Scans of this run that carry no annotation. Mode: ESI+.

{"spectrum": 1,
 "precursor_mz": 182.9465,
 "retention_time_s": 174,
 "peaks": [[178.994, 0.35], [170.928, 0.51], [167.128, 0.41], [167.014, 1.00], [162.087, 0.33], [154.094, 0.36]]}

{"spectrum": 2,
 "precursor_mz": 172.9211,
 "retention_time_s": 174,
 "peaks": [[159.004, 0.06], [158.963, 0.15], [158.002, 1.00], [156.967, 0.02], [156.032, 0.02], [154.970, 0.06], [154.962, 0.03], [154.036, 0.02], [153.099, 0.03]]}

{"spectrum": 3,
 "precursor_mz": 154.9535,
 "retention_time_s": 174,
 "peaks": [[155.092, 0.03], [155.083, 0.04], [155.072, 0.03], [154.988, 1.00], [154.121, 0.05], [154.080, 0.08], [154.006, 0.08], [153.996, 0.16], [153.953, 0.03]]}

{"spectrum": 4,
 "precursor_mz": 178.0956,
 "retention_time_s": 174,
 "peaks": [[165.088, 0.11], [163.998, 0.21], [163.152, 0.15], [162.995, 0.17], [161.093, 0.25], [160.007, 0.12], [159.005, 0.21], [158.961, 1.00]]}

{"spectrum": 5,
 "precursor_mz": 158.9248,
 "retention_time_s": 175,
 "peaks": [[156.058, 0.91], [154.997, 1.00]]}

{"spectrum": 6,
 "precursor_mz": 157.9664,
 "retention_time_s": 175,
 "peaks": [[158.155, 0.04], [158.132, 0.02], [158.124, 0.02], [158.094, 1.00], [158.002, 0.75], [157.106, 0.01], [157.081, 0.26], [157.042, 0.03], [156.986, 0.01], [156.968, 0.01]]}

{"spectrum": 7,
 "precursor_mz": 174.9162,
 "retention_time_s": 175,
 "peaks": [[166.813, 0.03], [159.105, 0.03], [159.000, 0.06], [158.969, 0.07], [158.959, 0.19], [158.072, 0.04], [158.001, 1.00], [156.922, 0.06], [155.974, 0.08], [154.072, 0.05]]}

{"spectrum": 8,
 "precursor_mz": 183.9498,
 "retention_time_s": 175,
 "peaks": [[180.851, 0.49], [179.809, 0.40], [165.921, 0.56], [165.067, 0.43], [155.985, 1.00], [155.090, 0.54], [154.097, 0.66]]}

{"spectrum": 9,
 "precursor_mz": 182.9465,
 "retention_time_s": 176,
 "peaks": [[167.017, 1.00], [153.967, 0.91], [153.080, 0.94], [151.000, 0.97]]}

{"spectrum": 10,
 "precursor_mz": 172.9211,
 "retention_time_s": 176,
 "peaks": [[159.006, 0.02], [158.969, 0.02], [158.960, 0.10], [158.002, 1.00], [156.968, 0.04], [154.989, 0.04], [154.977, 0.03], [152.903, 0.02]]}

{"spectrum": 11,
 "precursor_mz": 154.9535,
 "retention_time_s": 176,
 "peaks": [[153.074, 1.00]]}

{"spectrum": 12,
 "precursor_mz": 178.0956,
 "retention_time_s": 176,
 "peaks": [[178.097, 0.13], [165.060, 0.17], [164.038, 0.17], [164.028, 0.10], [163.085, 0.12], [162.061, 0.20], [160.990, 0.13], [158.963, 1.00], [158.954, 0.19], [155.976, 0.23]]}

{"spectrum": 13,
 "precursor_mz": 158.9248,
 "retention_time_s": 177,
 "peaks": [[159.121, 0.02], [159.114, 0.07], [159.098, 0.24], [159.082, 0.04], [159.073, 0.06], [158.963, 0.07], [158.118, 0.06], [158.096, 0.95], [158.074, 0.02], [158.002, 1.00]]}

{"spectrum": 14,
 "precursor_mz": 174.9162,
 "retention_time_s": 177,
 "peaks": [[158.963, 0.15], [158.956, 0.06], [158.002, 1.00], [155.975, 0.03]]}

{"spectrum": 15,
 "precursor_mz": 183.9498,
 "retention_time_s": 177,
 "peaks": [[169.978, 0.70], [168.988, 0.58], [167.076, 0.60], [167.017, 0.50], [166.102, 1.00], [152.976, 0.51]]}

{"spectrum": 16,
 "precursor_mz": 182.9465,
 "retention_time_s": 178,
 "peaks": [[181.091, 1.00], [168.985, 0.79], [166.115, 0.72]]}

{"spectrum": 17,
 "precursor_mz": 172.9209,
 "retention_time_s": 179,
 "peaks": [[159.002, 0.03], [158.973, 0.03], [158.962, 0.16], [158.950, 0.03], [158.002, 1.00], [156.969, 0.08], [156.029, 0.04], [155.975, 0.05], [155.074, 0.04], [154.993, 0.11]]}

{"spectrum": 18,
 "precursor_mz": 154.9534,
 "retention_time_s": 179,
 "peaks": [[155.122, 0.05], [155.085, 0.22], [154.989, 1.00], [154.965, 0.05], [154.145, 0.04], [154.138, 0.11], [154.088, 0.03], [153.997, 0.11], [153.990, 0.08], [153.955, 0.11]]}

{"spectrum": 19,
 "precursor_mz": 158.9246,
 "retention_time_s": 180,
 "peaks": [[155.100, 1.00]]}

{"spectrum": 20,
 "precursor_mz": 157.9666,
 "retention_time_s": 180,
 "peaks": [[156.079, 1.00]]}

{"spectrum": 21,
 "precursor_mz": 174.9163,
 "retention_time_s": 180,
 "peaks": [[173.015, 0.03], [160.032, 0.03], [158.969, 0.16], [158.960, 0.14], [158.952, 0.04], [158.002, 1.00], [157.968, 0.02], [155.971, 0.06]]}

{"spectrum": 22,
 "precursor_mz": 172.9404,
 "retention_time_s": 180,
 "peaks": [[159.077, 0.02], [158.962, 0.10], [158.945, 0.02], [158.003, 1.00], [156.921, 0.04], [155.074, 0.02], [155.026, 0.05], [154.994, 0.02], [154.967, 0.03], [154.029, 0.04]]}

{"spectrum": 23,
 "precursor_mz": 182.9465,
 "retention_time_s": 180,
 "peaks": [[181.093, 0.48], [179.991, 0.43], [178.987, 0.41], [167.012, 0.39], [166.963, 0.33], [165.920, 1.00], [156.961, 0.35], [155.117, 0.56]]}

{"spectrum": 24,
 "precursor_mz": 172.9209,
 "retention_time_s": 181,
 "peaks": [[159.078, 0.05], [158.961, 0.05], [158.001, 1.00], [154.965, 0.05]]}

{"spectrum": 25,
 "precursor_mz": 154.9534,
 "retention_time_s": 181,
 "peaks": [[155.160, 0.14], [155.150, 0.05], [155.109, 0.06], [155.101, 0.05], [155.091, 0.06], [154.991, 1.00], [154.891, 0.04], [154.157, 0.08], [153.994, 0.08], [153.957, 0.12]]}

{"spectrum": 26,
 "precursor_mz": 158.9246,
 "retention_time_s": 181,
 "peaks": [[159.124, 0.03], [159.111, 0.09], [159.098, 0.22], [159.078, 0.03], [158.963, 0.06], [158.955, 0.03], [158.161, 0.04], [158.121, 0.02], [158.095, 1.00], [158.003, 0.55]]}

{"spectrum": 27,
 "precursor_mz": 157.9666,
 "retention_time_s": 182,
 "peaks": [[158.120, 0.01], [158.095, 1.00], [158.001, 0.46], [157.110, 0.05], [157.101, 0.01], [157.082, 0.09], [157.047, 0.03], [157.036, 0.01], [157.008, 0.01], [156.986, 0.01]]}

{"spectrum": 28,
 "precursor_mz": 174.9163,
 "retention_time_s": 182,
 "peaks": [[160.006, 0.02], [159.022, 0.06], [159.006, 0.09], [158.964, 0.09], [158.956, 0.07], [158.001, 1.00], [156.074, 0.04], [156.046, 0.03], [154.958, 0.02], [154.860, 0.06]]}

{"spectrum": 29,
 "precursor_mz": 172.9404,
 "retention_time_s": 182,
 "peaks": [[160.137, 0.03], [159.109, 0.03], [159.008, 0.07], [158.961, 0.14], [158.003, 1.00], [155.974, 0.05], [155.046, 0.03], [154.993, 0.04], [154.984, 0.03], [151.001, 0.03]]}

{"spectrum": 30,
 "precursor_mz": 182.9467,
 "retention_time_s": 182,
 "peaks": [[169.099, 0.36], [167.018, 0.30], [161.969, 0.86], [155.101, 0.75], [155.088, 1.00], [155.082, 0.55], [154.103, 0.86], [154.093, 0.62]]}

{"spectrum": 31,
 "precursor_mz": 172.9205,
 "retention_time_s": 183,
 "peaks": [[158.962, 0.18], [158.002, 1.00], [155.993, 0.04], [155.977, 0.06], [155.962, 0.05], [155.089, 0.05], [155.050, 0.05], [154.991, 0.09], [154.971, 0.06], [153.994, 0.04]]}

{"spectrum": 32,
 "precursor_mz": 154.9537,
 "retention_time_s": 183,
 "peaks": [[155.155, 0.37], [155.148, 0.18], [155.100, 0.05], [155.076, 0.07], [154.989, 1.00], [154.161, 0.08], [154.090, 0.03], [154.002, 0.04], [153.992, 0.28], [153.957, 0.03]]}

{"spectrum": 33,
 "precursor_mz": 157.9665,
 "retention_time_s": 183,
 "peaks": [[155.076, 0.58], [152.851, 1.00]]}

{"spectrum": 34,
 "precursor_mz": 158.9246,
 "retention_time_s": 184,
 "peaks": [[159.165, 0.01], [159.116, 0.06], [159.102, 0.12], [159.084, 0.03], [158.959, 0.04], [158.165, 0.04], [158.156, 0.04], [158.096, 1.00], [158.074, 0.03], [158.001, 0.44]]}

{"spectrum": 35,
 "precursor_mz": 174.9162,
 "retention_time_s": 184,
 "peaks": [[158.966, 0.10], [158.959, 0.04], [158.001, 1.00]]}

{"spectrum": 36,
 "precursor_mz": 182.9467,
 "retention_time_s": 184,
 "peaks": [[181.104, 0.92], [167.009, 0.39], [165.053, 0.37], [162.101, 0.40], [159.965, 0.38], [155.196, 0.49], [155.092, 1.00], [155.081, 0.92], [154.098, 0.47]]}

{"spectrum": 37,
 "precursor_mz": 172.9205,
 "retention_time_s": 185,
 "peaks": [[158.961, 0.12], [158.002, 1.00], [156.010, 0.04], [155.093, 0.04], [155.082, 0.04], [154.964, 0.03]]}

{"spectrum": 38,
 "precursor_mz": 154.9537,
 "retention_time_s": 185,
 "peaks": [[155.163, 0.08], [155.152, 0.24], [155.097, 0.03], [155.089, 0.03], [155.081, 0.02], [154.988, 1.00], [154.158, 0.03], [154.045, 0.03], [153.995, 0.22], [153.956, 0.02]]}

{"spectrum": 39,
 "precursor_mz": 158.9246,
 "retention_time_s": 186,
 "peaks": [[156.025, 1.00]]}

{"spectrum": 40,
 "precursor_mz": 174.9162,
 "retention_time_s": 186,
 "peaks": [[173.129, 0.03], [159.963, 0.04], [159.114, 0.03], [158.971, 0.03], [158.959, 0.20], [158.099, 0.03], [158.003, 1.00], [156.111, 0.03], [155.085, 0.06], [154.040, 0.02]]}

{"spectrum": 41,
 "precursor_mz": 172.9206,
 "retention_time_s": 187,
 "peaks": [[158.997, 0.03], [158.960, 0.15], [158.002, 1.00], [156.967, 0.03], [156.109, 0.03], [155.092, 0.04], [155.085, 0.06], [154.990, 0.03], [154.087, 0.07], [153.023, 0.03]]}

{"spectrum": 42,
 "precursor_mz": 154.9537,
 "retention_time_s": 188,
 "peaks": [[155.151, 0.07], [155.094, 0.07], [155.085, 0.06], [155.077, 0.04], [155.067, 0.07], [155.013, 0.02], [154.990, 1.00], [154.004, 0.06], [153.996, 0.15], [153.960, 0.03]]}

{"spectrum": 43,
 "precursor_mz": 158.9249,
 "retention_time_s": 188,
 "peaks": [[156.811, 0.58], [155.094, 1.00]]}

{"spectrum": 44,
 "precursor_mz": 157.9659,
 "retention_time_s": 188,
 "peaks": [[158.153, 0.03], [158.096, 1.00], [158.056, 0.01], [158.005, 0.41], [157.997, 0.17], [157.106, 0.02], [157.085, 0.10], [157.048, 0.02]]}

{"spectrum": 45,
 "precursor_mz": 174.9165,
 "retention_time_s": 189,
 "peaks": [[159.006, 0.09], [158.962, 0.10], [158.093, 0.04], [158.003, 1.00], [156.968, 0.02], [156.001, 0.04], [155.085, 0.05], [154.094, 0.02], [154.067, 0.02]]}

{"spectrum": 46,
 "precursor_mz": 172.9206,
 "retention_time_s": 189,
 "peaks": [[171.040, 0.03], [164.851, 0.02], [158.962, 0.13], [158.002, 1.00], [156.048, 0.03], [156.017, 0.04], [155.978, 0.05], [155.958, 0.03], [154.996, 0.04], [151.961, 0.03]]}

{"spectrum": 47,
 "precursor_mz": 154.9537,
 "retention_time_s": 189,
 "peaks": [[153.072, 0.31], [150.864, 1.00]]}

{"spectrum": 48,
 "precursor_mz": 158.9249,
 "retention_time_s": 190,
 "peaks": [[156.082, 1.00]]}

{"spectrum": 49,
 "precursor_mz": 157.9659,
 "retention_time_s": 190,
 "peaks": [[158.162, 0.01], [158.096, 1.00], [158.054, 0.02], [158.002, 0.61], [157.100, 0.03], [157.088, 0.08], [157.080, 0.04], [157.061, 0.03], [157.046, 0.06], [157.039, 0.02]]}

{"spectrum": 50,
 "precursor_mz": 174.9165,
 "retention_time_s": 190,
 "peaks": [[163.149, 0.05], [160.056, 0.04], [159.120, 0.05], [159.004, 0.07], [158.963, 0.16], [158.003, 1.00], [156.969, 0.04], [156.029, 0.04], [155.091, 0.05], [150.120, 0.04]]}

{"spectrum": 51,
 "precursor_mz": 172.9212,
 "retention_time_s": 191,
 "peaks": [[166.093, 0.02], [158.960, 0.14], [158.002, 1.00], [156.972, 0.03], [155.973, 0.02], [155.085, 0.03], [154.994, 0.03], [154.986, 0.02], [154.975, 0.07], [153.995, 0.04]]}

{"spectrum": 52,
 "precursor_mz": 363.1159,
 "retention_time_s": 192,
 "peaks": [[305.159, 0.25], [284.873, 0.26], [283.852, 1.00], [281.860, 0.23], [281.328, 0.25], [270.179, 0.23], [245.132, 0.28], [233.070, 0.28], [195.905, 0.26], [185.050, 0.34]]}

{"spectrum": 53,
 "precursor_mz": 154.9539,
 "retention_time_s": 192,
 "peaks": [[155.153, 0.03], [155.146, 0.09], [155.113, 0.04], [155.086, 0.06], [155.076, 0.15], [154.990, 1.00], [154.161, 0.03], [154.082, 0.05], [154.036, 0.05], [153.999, 0.20]]}

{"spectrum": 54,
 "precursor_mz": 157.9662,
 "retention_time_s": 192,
 "peaks": [[158.154, 0.02], [158.097, 1.00], [158.054, 0.01], [158.003, 0.66], [157.105, 0.02], [157.086, 0.05], [157.076, 0.03], [157.048, 0.01], [157.037, 0.02], [156.969, 0.02]]}

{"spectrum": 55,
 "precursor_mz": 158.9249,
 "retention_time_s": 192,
 "peaks": [[150.089, 1.00]]}

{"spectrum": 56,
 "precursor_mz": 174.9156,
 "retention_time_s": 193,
 "peaks": [[159.006, 0.04], [158.969, 0.04], [158.957, 0.06], [158.002, 1.00]]}

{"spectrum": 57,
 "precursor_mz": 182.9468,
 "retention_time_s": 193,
 "peaks": [[177.152, 0.41], [169.967, 0.31], [164.121, 0.28], [161.914, 1.00], [159.969, 0.33], [155.109, 0.30], [155.087, 0.51], [153.011, 0.33]]}

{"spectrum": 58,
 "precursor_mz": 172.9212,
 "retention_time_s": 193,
 "peaks": [[162.129, 0.03], [159.000, 0.04], [158.963, 0.05], [158.001, 1.00], [156.929, 0.02], [154.972, 0.07], [154.958, 0.02]]}

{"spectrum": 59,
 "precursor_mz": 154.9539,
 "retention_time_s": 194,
 "peaks": [[155.152, 0.13], [155.127, 0.06], [155.083, 0.04], [155.070, 0.04], [154.990, 1.00], [154.967, 0.12], [154.122, 0.04], [154.032, 0.04], [153.998, 0.10], [153.962, 0.09]]}

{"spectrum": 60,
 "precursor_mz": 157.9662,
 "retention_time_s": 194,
 "peaks": [[158.151, 0.05], [158.096, 1.00], [158.003, 0.59], [157.147, 0.01], [157.107, 0.02], [157.101, 0.02], [157.082, 0.04], [157.073, 0.01], [157.051, 0.04], [157.042, 0.01]]}

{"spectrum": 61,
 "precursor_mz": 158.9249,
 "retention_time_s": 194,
 "peaks": [[157.104, 1.00], [157.080, 0.90], [152.046, 0.90], [151.962, 0.95]]}

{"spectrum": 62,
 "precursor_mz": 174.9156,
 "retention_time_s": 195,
 "peaks": [[159.119, 0.02], [159.104, 0.03], [158.962, 0.15], [158.003, 1.00], [157.964, 0.02], [157.100, 0.03], [156.924, 0.02], [153.007, 0.03]]}

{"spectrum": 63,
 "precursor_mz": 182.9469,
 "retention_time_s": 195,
 "peaks": [[167.014, 0.30], [165.922, 0.32], [164.081, 0.47], [159.972, 0.44], [155.088, 1.00]]}

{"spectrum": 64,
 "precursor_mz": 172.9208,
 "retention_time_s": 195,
 "peaks": [[158.963, 0.03], [158.953, 0.03], [158.002, 1.00], [154.990, 0.04], [154.974, 0.05], [154.961, 0.02], [154.001, 0.03], [153.051, 0.02]]}

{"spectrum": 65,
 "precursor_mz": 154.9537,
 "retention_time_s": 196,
 "peaks": [[153.006, 1.00]]}

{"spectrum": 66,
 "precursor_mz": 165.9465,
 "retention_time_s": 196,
 "peaks": [[160.991, 0.11], [160.984, 0.12], [158.978, 0.11], [155.973, 1.00], [153.979, 0.16], [151.085, 0.15], [151.036, 0.31], [149.986, 0.14]]}

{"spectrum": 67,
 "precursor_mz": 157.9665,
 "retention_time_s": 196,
 "peaks": [[156.072, 1.00]]}

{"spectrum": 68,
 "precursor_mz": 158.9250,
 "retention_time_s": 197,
 "peaks": [[153.091, 1.00]]}

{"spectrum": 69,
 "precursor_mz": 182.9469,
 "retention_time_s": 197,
 "peaks": [[167.017, 0.52], [166.039, 0.79], [164.043, 1.00], [153.087, 0.59], [149.987, 0.60]]}

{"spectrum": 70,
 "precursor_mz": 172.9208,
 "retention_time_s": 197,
 "peaks": [[160.075, 0.03], [158.958, 0.20], [158.003, 1.00], [156.968, 0.15], [156.076, 0.05], [155.129, 0.04], [155.090, 0.03], [155.077, 0.05], [155.068, 0.10], [154.971, 0.03]]}

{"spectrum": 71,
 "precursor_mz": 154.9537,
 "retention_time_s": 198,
 "peaks": [[155.151, 0.03], [155.124, 1.00], [155.087, 0.07], [155.073, 0.18], [154.991, 0.57], [154.158, 0.04], [154.130, 0.03], [154.121, 0.07], [154.047, 0.02], [153.999, 0.11]]}

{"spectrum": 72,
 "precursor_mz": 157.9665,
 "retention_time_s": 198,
 "peaks": [[152.106, 1.00]]}

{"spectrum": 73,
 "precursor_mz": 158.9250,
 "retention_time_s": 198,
 "peaks": [[159.123, 0.03], [159.108, 0.03], [159.097, 0.13], [158.962, 0.08], [158.153, 0.03], [158.095, 1.00], [158.070, 0.03], [158.057, 0.03], [158.004, 0.40], [157.996, 0.13]]}

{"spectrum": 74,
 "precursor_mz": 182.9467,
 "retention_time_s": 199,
 "peaks": [[181.113, 0.68], [179.894, 0.61], [178.995, 0.44], [165.090, 0.60], [165.054, 1.00], [157.063, 0.77], [155.085, 0.73], [153.009, 0.76]]}

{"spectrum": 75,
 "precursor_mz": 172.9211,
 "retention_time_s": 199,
 "peaks": [[167.880, 0.06], [159.110, 0.06], [159.025, 0.04], [159.002, 0.07], [158.955, 0.07], [158.091, 0.05], [158.004, 1.00], [157.996, 0.39], [154.965, 0.07], [154.064, 0.09]]}

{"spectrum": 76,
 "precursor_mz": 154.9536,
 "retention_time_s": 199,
 "peaks": [[153.072, 1.00]]}

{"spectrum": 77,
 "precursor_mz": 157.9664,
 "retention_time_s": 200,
 "peaks": [[158.154, 0.02], [158.148, 0.02], [158.095, 1.00], [158.003, 0.44], [157.970, 0.01], [157.181, 0.02], [157.103, 0.02], [157.086, 0.07], [157.050, 0.02], [157.001, 0.01]]}

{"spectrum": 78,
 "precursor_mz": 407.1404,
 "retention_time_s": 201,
 "peaks": [[346.141, 0.45], [327.212, 0.95], [283.143, 1.00], [281.865, 0.66], [279.867, 0.44], [253.242, 0.44], [251.860, 0.65], [249.060, 0.48], [240.239, 0.44], [199.199, 0.69]]}

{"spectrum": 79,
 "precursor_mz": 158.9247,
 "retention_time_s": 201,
 "peaks": [[155.084, 1.00]]}

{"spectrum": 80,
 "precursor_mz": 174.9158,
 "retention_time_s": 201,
 "peaks": [[163.156, 0.02], [159.101, 0.02], [159.002, 0.03], [158.963, 0.18], [158.003, 1.00], [150.127, 0.02]]}

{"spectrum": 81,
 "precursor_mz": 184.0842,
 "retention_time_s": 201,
 "peaks": [[168.020, 0.82], [167.007, 1.00], [166.062, 0.96], [154.091, 0.70], [153.071, 0.94]]}

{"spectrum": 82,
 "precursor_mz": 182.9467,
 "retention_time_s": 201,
 "peaks": [[178.995, 0.46], [178.988, 0.37], [168.097, 0.33], [155.084, 1.00], [153.960, 0.52], [152.018, 0.42]]}

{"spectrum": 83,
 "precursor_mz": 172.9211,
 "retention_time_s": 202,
 "peaks": [[159.009, 0.04], [158.955, 0.05], [158.002, 1.00], [157.969, 0.03], [154.965, 0.05]]}

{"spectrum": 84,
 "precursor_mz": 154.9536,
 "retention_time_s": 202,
 "peaks": [[150.982, 1.00]]}

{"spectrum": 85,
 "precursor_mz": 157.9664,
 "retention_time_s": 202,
 "peaks": [[158.161, 0.02], [158.153, 0.05], [158.096, 1.00], [158.051, 0.01], [158.002, 0.54], [157.109, 0.03], [157.082, 0.07], [157.050, 0.01], [157.039, 0.02], [157.002, 0.01]]}

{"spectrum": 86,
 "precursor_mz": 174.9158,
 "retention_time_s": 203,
 "peaks": [[160.961, 0.02], [159.009, 0.04], [159.003, 0.03], [158.965, 0.08], [158.957, 0.04], [158.003, 1.00], [154.032, 0.02], [152.129, 0.02], [150.033, 0.02]]}

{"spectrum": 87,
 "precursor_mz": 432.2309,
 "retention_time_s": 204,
 "peaks": [[416.251, 0.13], [415.261, 0.69], [415.236, 0.11], [393.303, 0.55], [371.228, 0.26], [343.185, 0.13], [265.153, 0.19], [221.137, 0.25], [178.116, 0.11], [177.114, 1.00]]}

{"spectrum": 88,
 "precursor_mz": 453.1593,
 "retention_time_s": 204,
 "peaks": [[435.711, 0.06], [414.274, 0.12], [413.268, 1.00], [370.986, 0.10], [361.988, 0.06], [285.100, 0.07], [257.142, 0.05], [257.071, 0.05], [244.816, 0.05], [171.007, 0.10]]}

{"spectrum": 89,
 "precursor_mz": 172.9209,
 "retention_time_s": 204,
 "peaks": [[160.080, 0.03], [159.003, 0.03], [158.961, 0.07], [158.004, 1.00], [157.095, 0.04], [154.999, 0.04], [154.985, 0.03], [153.963, 0.03], [153.107, 0.03]]}

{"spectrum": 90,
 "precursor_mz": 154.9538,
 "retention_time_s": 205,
 "peaks": [[153.067, 0.53], [152.193, 1.00]]}

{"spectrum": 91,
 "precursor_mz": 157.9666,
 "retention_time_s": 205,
 "peaks": [[158.162, 0.03], [158.148, 0.01], [158.131, 0.01], [158.096, 1.00], [158.002, 0.65], [157.106, 0.04], [157.082, 0.06], [157.058, 0.01], [157.048, 0.04], [156.987, 0.01]]}

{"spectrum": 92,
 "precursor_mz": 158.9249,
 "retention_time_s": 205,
 "peaks": [[157.086, 1.00]]}

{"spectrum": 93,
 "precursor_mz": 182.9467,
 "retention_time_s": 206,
 "peaks": [[179.000, 0.52], [167.006, 0.41], [166.059, 0.57], [165.923, 0.72], [165.050, 0.71], [155.093, 0.77], [155.084, 1.00], [154.099, 0.59], [153.011, 0.74]]}

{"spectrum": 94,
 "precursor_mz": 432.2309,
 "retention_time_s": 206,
 "peaks": [[415.256, 0.31], [394.298, 0.26], [393.301, 1.00], [393.284, 0.24], [334.305, 0.12], [322.175, 0.10], [311.163, 0.22], [303.811, 0.08], [252.956, 0.08], [177.112, 0.22]]}

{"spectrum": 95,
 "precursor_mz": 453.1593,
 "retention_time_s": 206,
 "peaks": [[414.269, 0.13], [413.269, 1.00], [413.247, 0.28], [370.986, 0.10], [370.013, 0.06], [355.801, 0.05], [336.015, 0.06], [281.821, 0.05], [249.913, 0.05], [246.863, 0.08]]}

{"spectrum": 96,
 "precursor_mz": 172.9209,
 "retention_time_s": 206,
 "peaks": [[159.073, 0.04], [159.011, 0.05], [158.961, 0.12], [158.003, 1.00], [156.964, 0.03], [156.103, 0.02], [155.982, 0.06], [155.972, 0.04], [150.071, 0.05]]}

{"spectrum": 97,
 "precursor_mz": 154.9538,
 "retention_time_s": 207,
 "peaks": [[155.162, 0.04], [155.123, 0.16], [155.089, 0.15], [155.014, 0.05], [154.988, 1.00], [154.960, 0.09], [154.082, 0.03], [154.045, 0.03], [153.997, 0.16], [153.955, 0.09]]}

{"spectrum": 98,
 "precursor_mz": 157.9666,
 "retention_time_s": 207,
 "peaks": [[156.080, 1.00]]}

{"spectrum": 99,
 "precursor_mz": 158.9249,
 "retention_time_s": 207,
 "peaks": [[156.039, 0.68], [151.049, 1.00]]}

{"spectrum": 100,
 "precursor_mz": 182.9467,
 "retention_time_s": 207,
 "peaks": [[165.020, 0.89], [160.999, 0.77], [155.088, 0.80], [155.083, 1.00]]}

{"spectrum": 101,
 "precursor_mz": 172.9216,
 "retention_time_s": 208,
 "peaks": [[159.074, 0.02], [159.015, 0.03], [158.001, 1.00], [155.052, 0.04], [154.010, 0.03], [150.990, 0.03]]}

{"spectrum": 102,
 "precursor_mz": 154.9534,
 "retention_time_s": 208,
 "peaks": [[155.159, 0.09], [155.153, 0.14], [155.129, 0.06], [155.114, 0.11], [155.092, 0.32], [154.996, 0.72], [154.989, 1.00], [154.121, 0.06], [153.999, 0.33], [153.990, 0.10]]}

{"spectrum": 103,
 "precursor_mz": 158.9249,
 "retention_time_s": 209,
 "peaks": [[159.098, 0.20], [159.089, 0.07], [159.041, 0.01], [159.005, 0.01], [158.960, 0.06], [158.157, 0.07], [158.096, 1.00], [158.002, 0.62], [157.971, 0.01]]}

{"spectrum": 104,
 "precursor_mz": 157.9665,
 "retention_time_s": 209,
 "peaks": [[158.153, 0.04], [158.147, 0.02], [158.116, 0.02], [158.096, 1.00], [158.048, 0.02], [158.003, 0.64], [157.079, 0.05], [157.056, 0.05], [157.046, 0.03], [156.994, 0.02]]}

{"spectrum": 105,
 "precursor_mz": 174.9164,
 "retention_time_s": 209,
 "peaks": [[160.115, 0.07], [159.110, 0.03], [159.007, 0.10], [158.962, 0.15], [158.093, 0.05], [158.011, 0.20], [158.001, 1.00], [155.970, 0.05], [154.041, 0.03], [154.031, 0.03]]}

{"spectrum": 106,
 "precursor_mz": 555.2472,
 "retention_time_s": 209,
 "peaks": [[516.855, 0.32], [513.196, 1.00], [509.191, 0.45], [505.200, 0.44], [498.894, 0.42], [481.263, 0.48], [456.459, 0.32], [397.114, 0.65], [344.155, 0.42], [248.902, 0.98]]}

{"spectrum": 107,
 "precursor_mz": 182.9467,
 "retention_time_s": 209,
 "peaks": [[166.130, 0.37], [165.928, 0.71], [160.015, 0.47], [155.085, 1.00], [152.975, 0.36], [150.855, 0.30]]}

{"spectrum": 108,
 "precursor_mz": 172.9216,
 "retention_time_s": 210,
 "peaks": [[159.098, 0.02], [159.008, 0.04], [158.968, 0.05], [158.960, 0.08], [158.002, 1.00], [155.979, 0.04], [155.967, 0.06], [154.988, 0.02], [154.967, 0.03], [153.954, 0.04]]}

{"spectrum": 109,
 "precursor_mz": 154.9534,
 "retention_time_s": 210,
 "peaks": [[155.154, 0.05], [155.120, 0.19], [155.086, 0.14], [154.989, 1.00], [154.966, 0.06], [154.119, 0.04], [154.071, 0.05], [154.054, 0.06], [153.999, 0.28], [153.958, 0.09]]}

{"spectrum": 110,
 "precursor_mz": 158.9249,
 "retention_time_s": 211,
 "peaks": [[155.009, 1.00]]}

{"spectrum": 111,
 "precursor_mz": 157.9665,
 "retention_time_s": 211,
 "peaks": [[158.155, 0.03], [158.117, 0.06], [158.097, 1.00], [158.041, 0.01], [158.002, 0.46], [157.106, 0.04], [157.081, 0.04], [157.050, 0.05], [157.018, 0.01], [157.002, 0.02]]}

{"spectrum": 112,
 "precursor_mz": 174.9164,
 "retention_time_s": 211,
 "peaks": [[173.171, 0.04], [165.927, 0.03], [160.013, 0.03], [159.965, 0.05], [159.116, 0.10], [159.096, 0.03], [159.008, 0.05], [158.962, 0.22], [158.096, 0.02], [158.002, 1.00]]}

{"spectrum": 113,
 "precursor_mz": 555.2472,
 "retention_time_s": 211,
 "peaks": [[494.965, 0.80], [473.036, 0.64], [436.741, 0.69], [425.998, 1.00], [422.966, 0.69], [416.869, 0.59], [397.066, 0.74], [340.213, 0.54], [332.925, 0.56], [303.796, 0.54]]}

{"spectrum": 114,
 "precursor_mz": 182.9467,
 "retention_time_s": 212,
 "peaks": [[166.057, 1.00]]}

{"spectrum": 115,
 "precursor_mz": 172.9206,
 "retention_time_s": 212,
 "peaks": [[159.008, 0.04], [158.965, 0.07], [158.003, 1.00], [156.046, 0.03], [156.004, 0.02], [154.971, 0.03]]}

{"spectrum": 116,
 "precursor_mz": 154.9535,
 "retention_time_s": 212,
 "peaks": [[155.124, 0.05], [155.107, 0.05], [155.096, 0.21], [154.999, 0.17], [154.989, 1.00], [154.161, 0.07], [154.089, 0.05], [154.077, 0.05], [154.066, 0.06], [153.998, 0.34]]}

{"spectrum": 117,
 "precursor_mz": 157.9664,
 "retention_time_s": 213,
 "peaks": [[150.913, 1.00]]}

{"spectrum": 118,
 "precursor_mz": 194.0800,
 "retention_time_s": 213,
 "peaks": [[179.988, 0.14], [156.019, 0.08], [155.973, 1.00], [154.988, 0.71], [154.966, 0.58], [153.957, 0.16], [152.977, 0.08], [152.962, 0.25], [151.981, 0.17], [151.955, 0.07]]}

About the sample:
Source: Zostera marina
Preparation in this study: Extracts dissolved in MeOH:water 1:1 at 1 mg/mL, 1 uL injected on Acquity UPLC HSS T3 C18 column, water/acetonitrile formic acid gradient, Xevo G2-XS QTOF, DDA MS/MS.
Method: UPLC-QTOF DDA MS/MS, 1 uL injection
Extract: surface-free whole leaf, methanol ASE
Material: leaf
Data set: Zostera 171106 CDWpeak 150-1200mz
Tags: seagrass
